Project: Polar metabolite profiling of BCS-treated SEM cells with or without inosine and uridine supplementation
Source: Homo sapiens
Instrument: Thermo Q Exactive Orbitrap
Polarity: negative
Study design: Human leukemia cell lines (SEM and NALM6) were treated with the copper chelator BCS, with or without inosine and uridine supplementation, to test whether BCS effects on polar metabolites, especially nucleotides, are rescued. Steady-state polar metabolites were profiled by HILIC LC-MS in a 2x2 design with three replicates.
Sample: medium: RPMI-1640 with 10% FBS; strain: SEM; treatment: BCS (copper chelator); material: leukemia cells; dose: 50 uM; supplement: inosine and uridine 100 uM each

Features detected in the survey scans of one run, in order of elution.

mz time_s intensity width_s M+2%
256.949 474 3.8e5 14 -
254.951 474 2.5e5 16 -
270.946 474 2.0e5 8 -
423.058 474 1.8e5 13 -
136.042 474 1.7e5 8 -
380.052 474 1.5e5 13 -
153.032 474 1.4e5 15 -
226.939 474 1.2e5 6 -
248.973 474 1.2e5 7 -
540.053 475 7.8e5 13 -
152.990 475 6.8e5 18 -
383.985 475 4.7e5 20 -
698.081 475 4.6e5 21 -
576.031 475 3.0e5 14 -
407.045 475 1.1e5 7 -
118.016 475 9.1e4 7 -
85.029 476 8.7e5 5 -
145.011 476 5.4e5 5 -
465.069 476 3.2e5 16 -
417.048 476 2.5e5 9 -
142.016 476 1.4e5 12 -
483.079 476 1.3e5 7 -
854.134 476 1.1e5 7 -
419.064 477 3.7e5 14 -
283.264 477 3.3e5 16 -
395.083 477 2.0e5 12 -
422.996 477 1.8e5 12 -
167.990 477 1.3e5 12 -
151.005 478 1.3e6 9 -
662.103 478 1.1e6 12 -
167.000 478 3.0e5 10 -
76.970 478 2.4e5 14 -
335.062 479 8.6e5 17 -
123.010 479 3.4e5 9 -
166.055 479 2.6e5 15 -
448.077 479 2.3e5 12 -
467.085 479 1.8e5 10 -
274.057 479 1.4e5 9 -
152.036 479 1.2e5 10 -
378.073 479 1.0e5 10 -
165.020 481 3.6e5 7 -
453.088 481 2.2e5 10 -
112.005 481 1.4e5 8 -
449.074 482 1.2e6 10 -
127.053 482 8.1e5 13 -
346.046 482 6.9e5 10 -
232.984 482 6.9e5 15 -
479.084 482 6.8e5 9 -
407.063 482 5.0e5 32 -
212.076 482 3.3e5 13 -
429.048 483 1.4e6 8 -
189.005 483 9.0e5 30 -
255.233 483 8.1e5 23 -
461.074 483 7.7e5 18 -
203.021 483 7.4e5 10 -
86.000 483 7.0e5 5 -
489.069 483 6.3e5 6 -
287.041 483 4.6e5 14 -
110.026 483 3.8e5 6 -
421.062 484 6.8e5 10 -
838.139 485 7.2e5 11 -
426.938 485 4.1e5 5 -
363.056 486 1.4e6 11 -
607.938 486 1.3e6 15 -
271.004 486 1.3e6 14 -
515.231 486 6.6e5 8 -
174.993 488 1.6e6 6 -
543.059 489 7.8e5 6 -
501.215 490 1.3e6 23 -
570.997 490 1.2e6 13 -
535.074 490 1.1e6 25 -
353.992 490 1.1e6 8 -
437.020 490 7.3e5 9 -
407.012 490 7.0e5 15 -
83.014 491 1.6e6 11 -
392.063 491 7.1e5 9 -
126.004 492 1.6e6 11 -
390.036 492 1.3e6 8 -
366.970 492 1.0e6 165 -
392.036 496 6.8e5 20 -
117.009 497 1.3e6 17 -
487.200 497 1.1e6 22 -
175.272 499 1.5e6 23 -
174.782 499 1.0e6 7 -
82.006 499 6.1e5 8 -
389.012 500 1.1e6 24 -
72.993 500 8.9e5 25 -
393.013 501 1.6e6 18 -
515.231 501 1.0e6 8 -
255.233 501 9.0e5 7 -
139.005 501 6.3e5 25 -
152.990 502 1.1e6 41 -
88.012 504 1.4e6 24 -
73.029 504 1.0e6 22 -
115.001 505 7.4e5 8 -
261.061 506 9.4e5 37 -
174.968 507 1.6e6 9 -
893.224 508 1.0e6 10 -
212.999 509 9.0e5 11 -
710.159 510 8.2e5 5 -
397.964 510 5.0e5 20 -
570.998 512 1.0e6 45 -
278.060 512 9.0e5 29 -
175.967 512 7.9e5 13 -
124.000 513 1.3e6 18 -
390.080 513 1.1e6 10 -
409.099 513 1.0e6 37 -
407.062 513 8.1e5 15 -
395.063 514 1.2e6 28 -
249.025 514 6.7e5 10 -
152.061 514 6.3e5 10 -
487.199 514 4.8e5 11 -
214.986 515 6.4e5 26 -
219.051 515 5.7e5 9 -
247.046 516 1.2e6 21 -
214.049 516 1.1e6 16 -
190.037 516 8.9e5 43 -
185.987 516 7.1e5 25 -
396.998 516 6.8e5 13 -
168.044 516 5.8e5 15 -
295.067 516 5.6e5 15 -
98.967 516 3.6e5 37 -
515.231 516 3.5e5 10 -
244.059 517 1.3e6 26 -
391.087 517 7.9e5 15 -
88.988 517 7.6e5 46 -
169.015 517 7.4e5 14 -
197.008 517 7.3e5 26 -
309.018 517 7.2e5 15 -
210.983 517 6.1e5 7 -
374.053 517 5.0e5 6 -
364.991 517 3.7e5 14 -
507.079 518 5.9e5 17 -
550.117 518 5.1e5 7 -
573.030 520 1.2e6 13 -
505.064 520 7.7e5 10 -
287.041 520 5.5e5 14 -
104.036 520 4.9e5 15 -
523.074 522 5.0e5 39 -
176.021 522 4.6e5 11 -
346.046 522 4.1e5 37 -
324.065 522 3.1e5 16 -
175.004 523 6.6e5 15 -
319.048 523 3.3e5 28 -
317.032 523 2.5e5 13 -
235.046 523 2.1e5 20 -
71.014 524 1.5e6 13 -
155.994 524 1.2e6 15 -
251.024 524 6.4e5 16 -
686.123 524 5.5e5 16 -
170.010 524 3.9e5 32 -
396.970 524 3.4e5 48 -
259.984 524 2.9e5 45 -
395.053 524 2.2e5 30 -
78.959 525 6.5e5 8 -
197.983 525 3.9e5 10 -
488.073 525 3.5e5 15 -
535.074 525 2.6e5 8 -
479.084 525 2.6e5 8 -
175.059 525 2.0e5 16 -
465.069 525 2.0e5 20 -
132.032 526 7.6e5 17 -
675.071 526 7.4e5 9 -
261.073 526 7.3e5 16 -
175.053 526 5.5e5 9 -
145.063 526 4.2e5 21 -
157.125 526 3.3e5 32 -
572.000 526 2.3e5 16 -
198.986 526 2.0e5 17 -
566.979 528 4.9e5 14 -
322.980 528 2.8e5 16 -
390.048 528 2.7e5 18 -
326.187 528 1.8e5 29 -
234.992 528 1.7e5 17 -
285.025 528 1.2e5 9 -
343.020 529 9.2e5 9 -
489.069 529 8.2e5 32 -
355.024 529 6.2e5 9 -
320.062 529 4.5e5 13 -
205.036 529 4.2e5 15 -
242.176 529 2.3e5 31 -
395.083 529 2.2e5 20 -
206.031 529 1.7e5 7 -
390.998 529 1.7e5 17 -
335.062 530 6.0e5 15 -
453.088 530 5.8e5 30 -
369.020 530 4.0e5 14 -
389.053 530 3.0e5 15 -
199.025 530 2.1e5 17 -
110.026 531 8.8e5 104 -
124.009 531 7.9e5 10 -
363.057 531 7.1e5 14 -
137.042 531 5.8e5 17 -
172.011 531 5.1e5 15 -
460.078 531 4.9e5 28 -
619.098 531 4.2e5 23 -
136.042 531 3.9e5 26 -
175.089 532 1.5e6 12 -
201.022 532 1.0e6 26 -
349.041 532 7.5e5 23 -
